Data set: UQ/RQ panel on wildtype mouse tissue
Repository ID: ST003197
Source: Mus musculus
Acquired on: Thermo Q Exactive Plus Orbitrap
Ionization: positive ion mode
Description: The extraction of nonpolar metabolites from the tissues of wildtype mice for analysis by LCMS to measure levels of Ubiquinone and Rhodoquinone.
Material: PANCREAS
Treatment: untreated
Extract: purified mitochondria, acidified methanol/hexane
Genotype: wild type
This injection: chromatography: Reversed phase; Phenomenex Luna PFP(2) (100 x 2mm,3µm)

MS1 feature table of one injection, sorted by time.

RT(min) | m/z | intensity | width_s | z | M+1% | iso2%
4.29 | 771.589 | 4.4e4 | 9 | - | - | -
4.29 | 636.558 | 3.6e4 | 4 | - | - | -
4.29 | 695.598 | 3.0e4 | 6 | - | - | -
4.30 | 717.568 | 4.4e4 | 9 | - | - | -
4.30 | 818.600 | 4.1e4 | 8 | - | - | -
4.30 | 875.649 | 3.4e4 | 6 | - | - | -
4.30 | 731.422 | 3.3e4 | 16 | - | - | -
4.31 | 824.658 | 6.0e4 | 6 | - | - | -
4.32 | 608.556 | 6.8e4 | 6 | - | - | -
4.32 | 655.497 | 6.3e4 | 6 | - | - | -
4.32 | 624.561 | 4.4e4 | 8 | - | - | -
4.32 | 750.564 | 3.9e4 | 15 | - | - | -
4.32 | 859.648 | 3.9e4 | 16 | - | - | -
4.32 | 874.622 | 3.5e4 | 4 | - | - | -
4.32 | 721.573 | 3.1e4 | 11 | - | - | -
4.33 | 790.615 | 6.4e4 | 4 | - | - | -
4.33 | 704.521 | 4.8e4 | 14 | - | - | -
4.33 | 715.574 | 4.7e4 | 12 | - | - | -
4.33 | 649.418 | 4.1e4 | 4 | - | - | -
4.33 | 675.528 | 4.0e4 | 9 | - | - | -
4.33 | 618.477 | 3.9e4 | 11 | - | - | -
4.33 | 857.672 | 3.6e4 | 7 | - | - | -
4.33 | 747.575 | 3.4e4 | 9 | - | - | -
4.33 | 723.487 | 3.3e4 | 6 | - | - | -
4.33 | 989.703 | 3.2e4 | 8 | - | - | -
4.34 | 873.641 | 5.4e4 | 11 | - | - | -
4.34 | 772.611 | 4.9e4 | 4 | - | - | -
4.34 | 663.014 | 4.5e4 | 10 | - | - | -
4.34 | 868.690 | 4.5e4 | 7 | - | - | -
4.34 | 831.627 | 4.4e4 | 7 | - | - | -
4.34 | 729.559 | 4.3e4 | 20 | - | - | -
4.34 | 654.581 | 4.1e4 | 4 | - | - | -
4.34 | 687.391 | 3.8e4 | 19 | - | - | -
4.34 | 828.625 | 3.7e4 | 4 | - | - | -
4.34 | 845.626 | 3.7e4 | 15 | - | - | -
4.34 | 939.701 | 3.6e4 | 9 | - | - | -
4.34 | 912.714 | 3.6e4 | 12 | - | - | -
4.34 | 860.646 | 3.5e4 | 7 | - | - | -
4.34 | 887.658 | 3.4e4 | 10 | - | - | -
4.34 | 649.536 | 3.1e4 | 6 | - | - | -
4.35 | 634.449 | 7.8e4 | 14 | 1 | 46 | -
4.35 | 714.460 | 7.5e4 | 3 | - | - | -
4.35 | 722.492 | 7.4e4 | 9 | 1 | 59 | -
4.35 | 666.597 | 7.3e4 | 5 | - | - | -
4.35 | 774.585 | 6.7e4 | 10 | - | - | -
4.35 | 731.566 | 6.4e4 | 7 | - | - | -
4.35 | 643.524 | 6.2e4 | 24 | - | - | -
4.35 | 659.521 | 5.1e4 | 8 | - | - | -
4.35 | 645.505 | 5.0e4 | 14 | - | - | -
4.35 | 759.602 | 4.8e4 | 5 | - | - | -
4.35 | 650.559 | 4.8e4 | 5 | - | - | -
4.35 | 917.683 | 4.2e4 | 10 | - | - | -
4.35 | 859.668 | 4.0e4 | 4 | - | - | -
4.35 | 847.623 | 3.3e4 | 3 | - | - | -
4.35 | 940.736 | 3.1e4 | 6 | 1 | 85 | -
4.36 | 766.509 | 9.3e4 | 7 | - | - | -
4.36 | 717.551 | 6.5e4 | 6 | - | - | -
4.36 | 746.572 | 6.0e4 | 9 | - | - | -
4.36 | 829.612 | 5.6e4 | 15 | - | - | -
4.36 | 611.360 | 5.5e4 | 3 | - | - | -
4.36 | 758.596 | 5.1e4 | 9 | - | - | -
4.36 | 755.567 | 5.1e4 | 7 | - | - | -
4.36 | 738.630 | 4.6e4 | 9 | - | - | -
4.36 | 773.591 | 4.3e4 | 21 | - | - | -
4.36 | 622.547 | 4.3e4 | 12 | - | - | -
4.36 | 826.688 | 3.9e4 | 14 | - | - | -
4.36 | 905.652 | 3.5e4 | 5 | - | - | -
4.36 | 745.597 | 3.4e4 | 6 | - | - | -
4.37 | 864.651 | 1.1e5 | 8 | - | - | -
4.37 | 836.539 | 6.8e4 | 4 | - | - | -
4.37 | 615.623 | 5.3e4 | 18 | - | - | -
4.37 | 764.594 | 5.3e4 | 6 | - | - | -
4.37 | 643.364 | 3.5e4 | 15 | - | - | -
4.37 | 840.553 | 3.4e4 | 14 | - | - | -
4.37 | 872.642 | 3.3e4 | 8 | - | - | -
4.37 | 802.664 | 3.1e4 | 6 | - | - | -
4.38 | 652.565 | 5.8e4 | 5 | - | - | -
4.38 | 775.582 | 4.4e4 | 8 | - | - | -
4.38 | 866.669 | 4.0e4 | 7 | - | - | -
4.38 | 774.449 | 3.8e4 | 14 | - | - | -
4.39 | 684.542 | 7.0e4 | 7 | - | - | -
4.39 | 742.574 | 6.7e4 | 7 | 1 | 74 | -
4.39 | 733.552 | 5.4e4 | 14 | - | - | -
4.39 | 837.126 | 4.7e4 | 6 | - | - | -
4.39 | 710.611 | 3.3e4 | 3 | - | - | -
4.39 | 885.689 | 3.3e4 | 10 | - | - | -
4.40 | 836.669 | 9.9e4 | 4 | - | - | -
4.40 | 865.153 | 7.9e4 | 7 | 2 | 95 | -
4.40 | 738.648 | 5.5e4 | 4 | - | - | -
4.40 | 844.625 | 5.4e4 | 6 | 1 | 68 | -
4.40 | 636.565 | 4.6e4 | 6 | - | - | -
4.40 | 700.555 | 4.5e4 | 4 | - | - | -
4.40 | 918.714 | 3.7e4 | 6 | 1 | 66 | -
4.40 | 929.676 | 3.3e4 | 7 | - | - | -
4.40 | 936.730 | 3.1e4 | 4 | - | - | -
4.41 | 632.412 | 6.3e4 | 4 | - | - | -
4.41 | 894.676 | 5.8e4 | 7 | - | - | -
4.41 | 823.653 | 5.6e4 | 7 | - | - | -
4.41 | 722.635 | 4.4e4 | 5 | - | - | -
4.41 | 907.644 | 3.1e4 | 10 | - | - | -
4.42 | 893.683 | 6.8e4 | 8 | 2 | 77 | -
4.42 | 632.403 | 6.6e4 | 4 | - | - | -
4.42 | 631.416 | 5.7e4 | 4 | - | - | -
4.42 | 641.454 | 4.6e4 | 3 | - | - | -
4.42 | 633.415 | 4.2e4 | 4 | - | - | -
4.42 | 782.674 | 4.1e4 | 2 | - | - | -
4.43 | 665.467 | 8.6e4 | 7 | - | - | -
4.43 | 627.418 | 8.0e4 | 3 | - | - | -
4.43 | 689.519 | 5.3e4 | 10 | - | - | -
4.43 | 703.582 | 5.0e4 | 4 | - | - | -
4.43 | 639.575 | 3.7e4 | 12 | - | - | -
4.43 | 866.147 | 3.6e4 | 7 | 1 | 47 | -
4.43 | 923.195 | 3.4e4 | 4 | - | - | -
4.43 | 978.775 | 3.2e4 | 5 | - | - | -
4.44 | 843.638 | 4.8e4 | 8 | - | - | -
4.44 | 685.558 | 4.6e4 | 6 | - | - | -
4.44 | 818.593 | 4.6e4 | 4 | - | - | -
4.44 | 882.739 | 4.6e4 | 6 | - | - | -
4.44 | 887.653 | 4.5e4 | 4 | - | - | -
4.44 | 699.562 | 4.0e4 | 6 | - | - | -
4.44 | 797.676 | 3.2e4 | 5 | - | - | -
4.45 | 836.694 | 5.1e4 | 2 | - | - | -
4.45 | 719.534 | 4.5e4 | 4 | - | - | -
4.45 | 699.045 | 3.3e4 | 7 | - | - | -
4.46 | 613.614 | 1.0e5 | 24 | - | - | -
4.46 | 616.571 | 1.0e5 | 4 | - | - | -
4.46 | 836.548 | 7.6e4 | 3 | - | - | -
4.46 | 752.503 | 6.8e4 | 6 | - | - | -
4.46 | 778.573 | 4.6e4 | 2 | - | - | -
4.46 | 632.637 | 4.5e4 | 21 | 1 | 35 | -
4.46 | 895.722 | 4.3e4 | 6 | - | - | -
4.46 | 863.619 | 4.0e4 | 5 | - | - | -
4.46 | 676.524 | 3.8e4 | 7 | 2 | 73 | -
4.46 | 699.412 | 3.7e4 | 5 | - | - | -
4.46 | 692.606 | 3.5e4 | 5 | - | - | -
4.46 | 940.762 | 3.4e4 | 6 | - | - | -
4.46 | 797.657 | 3.4e4 | 14 | - | - | -
4.46 | 753.495 | 3.2e4 | 4 | - | - | -
4.47 | 608.570 | 7.5e4 | 7 | - | - | -
4.47 | 669.417 | 4.7e4 | 10 | - | - | -
4.47 | 920.707 | 4.3e4 | 15 | - | - | -
4.48 | 665.592 | 3.5e4 | 4 | - | - | -
4.48 | 737.634 | 3.3e4 | 6 | - | - | -
4.49 | 638.571 | 8.0e4 | 16 | - | - | -
4.49 | 865.722 | 4.6e4 | 5 | - | - | -
4.49 | 653.598 | 3.8e4 | 6 | - | - | -
4.49 | 636.391 | 3.2e4 | 2 | - | - | -
4.50 | 794.698 | 1.0e5 | 12 | - | - | -
4.50 | 894.608 | 6.2e4 | 4 | - | - | -
4.50 | 722.625 | 6.1e4 | 6 | - | - | -
4.50 | 607.573 | 5.5e4 | 6 | - | - | -
4.50 | 683.530 | 4.4e4 | 9 | - | - | -
4.50 | 880.749 | 3.8e4 | 5 | - | - | -
4.51 | 848.653 | 1.1e5 | 4 | - | - | -
4.51 | 799.661 | 1.0e5 | 3 | - | - | -
4.51 | 743.440 | 8.3e4 | 4 | - | - | -
4.51 | 637.394 | 8.0e4 | 3 | - | - | -
4.51 | 964.726 | 4.2e4 | 12 | - | - | -
4.51 | 974.752 | 3.5e4 | 7 | - | - | -
4.51 | 980.779 | 3.1e4 | 4 | - | - | -
4.52 | 739.483 | 9.5e4 | 2 | - | - | -
4.52 | 711.567 | 8.7e4 | 5 | - | - | -
4.52 | 853.707 | 7.7e4 | 5 | 1 | 59 | -
4.52 | 821.559 | 7.6e4 | 4 | - | - | -
4.52 | 721.602 | 6.5e4 | 2 | - | - | -
4.52 | 819.591 | 5.7e4 | 16 | - | - | -
4.52 | 913.739 | 4.8e4 | 5 | - | - | -
4.52 | 969.751 | 4.2e4 | 9 | - | - | -
4.53 | 602.527 | 9.0e4 | 3 | - | - | -
4.53 | 817.470 | 8.5e4 | 23 | - | - | -
4.53 | 866.650 | 8.4e4 | 2 | - | - | -
4.53 | 792.555 | 8.3e4 | 2 | - | - | -
4.53 | 760.871 | 8.3e4 | 5 | - | - | -
4.53 | 760.807 | 7.9e4 | 4 | - | - | -
4.53 | 843.662 | 7.3e4 | 4 | - | - | -
4.53 | 976.782 | 7.1e4 | 4 | - | - | -
4.53 | 717.551 | 7.0e4 | 5 | - | - | -
4.53 | 897.752 | 6.7e4 | 4 | - | - | -
4.53 | 840.676 | 6.6e4 | 4 | - | - | -
4.53 | 733.549 | 6.6e4 | 5 | - | - | -
4.53 | 727.595 | 6.5e4 | 4 | - | - | -
4.53 | 743.611 | 6.5e4 | 6 | - | - | -
4.53 | 766.513 | 6.4e4 | 9 | - | - | -
4.53 | 855.663 | 6.1e4 | 6 | - | - | -
4.53 | 884.738 | 6.1e4 | 6 | - | - | -
4.53 | 627.531 | 5.8e4 | 3 | - | - | -
4.53 | 916.691 | 5.5e4 | 7 | - | - | -
4.53 | 778.550 | 5.2e4 | 4 | 1 | 58 | -
4.53 | 788.912 | 4.1e4 | 4 | - | - | -
4.53 | 818.456 | 3.9e4 | 8 | - | - | -
4.53 | 929.723 | 3.8e4 | 8 | - | - | -
4.53 | 948.752 | 3.8e4 | 11 | - | - | -
4.53 | 931.742 | 3.7e4 | 5 | - | - | -
4.53 | 765.519 | 3.6e4 | 8 | - | - | -
4.53 | 942.735 | 3.3e4 | 9 | - | - | -
4.54 | 712.583 | 1.1e5 | 8 | 1 | 66 | -
4.54 | 820.674 | 8.9e4 | 4 | - | - | -
4.54 | 898.768 | 8.6e4 | 5 | 1 | 59 | -
4.54 | 650.624 | 8.4e4 | 2 | - | - | -
4.54 | 847.655 | 8.0e4 | 7 | - | - | -
